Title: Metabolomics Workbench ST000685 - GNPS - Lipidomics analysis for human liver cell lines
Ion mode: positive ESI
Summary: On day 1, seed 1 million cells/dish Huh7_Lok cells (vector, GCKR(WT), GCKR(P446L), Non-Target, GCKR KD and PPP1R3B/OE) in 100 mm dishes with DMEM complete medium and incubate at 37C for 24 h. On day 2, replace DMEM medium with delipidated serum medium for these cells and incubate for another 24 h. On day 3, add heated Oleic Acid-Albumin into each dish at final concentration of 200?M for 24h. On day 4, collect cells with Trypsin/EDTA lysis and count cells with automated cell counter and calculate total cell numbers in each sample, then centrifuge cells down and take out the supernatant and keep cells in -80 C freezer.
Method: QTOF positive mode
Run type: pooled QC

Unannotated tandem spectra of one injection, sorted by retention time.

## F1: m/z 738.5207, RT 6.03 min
ions <- data.frame(mz = c(124.999, 184.073, 185.076, 313.274, 542.493, 555.489, 568.506, 597.488, 666.486, 679.472, 679.538, 692.499, 725.559, 726.564),
  intensity = c(5, 40, 13, 10, 9, 6, 8, 100, 18, 14, 7, 14, 56, 13))

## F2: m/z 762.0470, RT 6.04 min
ions <- data.frame(mz = c(164.007, 184.073, 478.328, 500.316, 502.332, 573.490, 577.517, 579.485, 599.504, 621.486, 621.919, 682.445, 703.472, 708.469, 719.458, 756.552, 760.073, 762.045),
  intensity = c(6, 21, 2, 6, 6, 3, 6, 6, 11, 33, 2, 3, 12, 3, 17, 4, 3, 100))

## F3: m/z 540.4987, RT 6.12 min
ions <- data.frame(mz = c(85.029, 256.264, 266.284, 284.296, 437.204, 481.427, 504.520, 522.526, 538.778, 540.501),
  intensity = c(4, 2, 2, 3, 2, 4, 2, 21, 1, 100))

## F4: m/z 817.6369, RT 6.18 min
ions <- data.frame(mz = c(86.097, 125.000, 184.073, 185.076, 198.088, 550.332, 632.563, 634.490, 645.489, 646.487, 746.573, 758.486, 759.578, 769.481, 770.484, 806.573, 807.578, 817.647),
  intensity = c(5, 1, 13, 1, 2, 1, 1, 1, 2, 1, 7, 1, 1, 2, 1, 11, 3, 100))

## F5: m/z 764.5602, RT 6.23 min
ions <- data.frame(mz = c(184.073, 579.537, 623.506),
  intensity = c(11, 79, 100))

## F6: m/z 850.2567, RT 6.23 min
ions <- data.frame(mz = c(184.072, 185.075, 266.995, 281.054, 297.086, 340.281, 341.015, 355.068, 371.102, 415.030, 429.096, 445.129, 519.135, 579.536, 623.509, 815.224, 832.594, 850.257),
  intensity = c(35, 6, 8, 13, 7, 14, 11, 55, 41, 6, 15, 6, 10, 64, 62, 19, 5, 100))

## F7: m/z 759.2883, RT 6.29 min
ions <- data.frame(mz = c(86.097, 125.000, 184.073, 184.958, 185.075, 757.133),
  intensity = c(4, 8, 100, 5, 31, 11))

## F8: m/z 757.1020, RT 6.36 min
ions <- data.frame(mz = c(184.072, 185.075),
  intensity = c(100, 9))

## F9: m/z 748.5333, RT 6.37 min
ions <- data.frame(mz = c(184.073, 185.076, 186.077, 203.181, 290.282, 292.302, 359.258, 361.275, 361.300, 388.263, 390.278, 482.272, 607.510, 730.522, 748.534),
  intensity = c(20, 4, 2, 2, 1, 1, 24, 26, 1, 17, 15, 2, 13, 2, 100))

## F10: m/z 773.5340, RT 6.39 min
ions <- data.frame(mz = c(184.073, 185.075, 195.004, 198.088, 199.091, 385.277, 386.278, 389.270, 579.535, 601.526, 632.519, 764.581, 773.538),
  intensity = c(33, 6, 11, 12, 2, 5, 4, 3, 6, 3, 2, 2, 100))

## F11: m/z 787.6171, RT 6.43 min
ions <- data.frame(mz = c(184.073, 185.076, 186.077, 785.063),
  intensity = c(100, 41, 30, 5))

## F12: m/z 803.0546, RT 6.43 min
ions <- data.frame(mz = c(184.072, 185.077, 478.332, 479.348, 502.331, 504.345, 505.344, 526.330, 526.349, 527.336, 575.506, 601.519, 661.929, 662.431, 663.441, 664.276, 744.515, 803.057),
  intensity = c(16, 2, 4, 2, 17, 14, 2, 3, 3, 3, 3, 3, 3, 8, 3, 2, 5, 100))
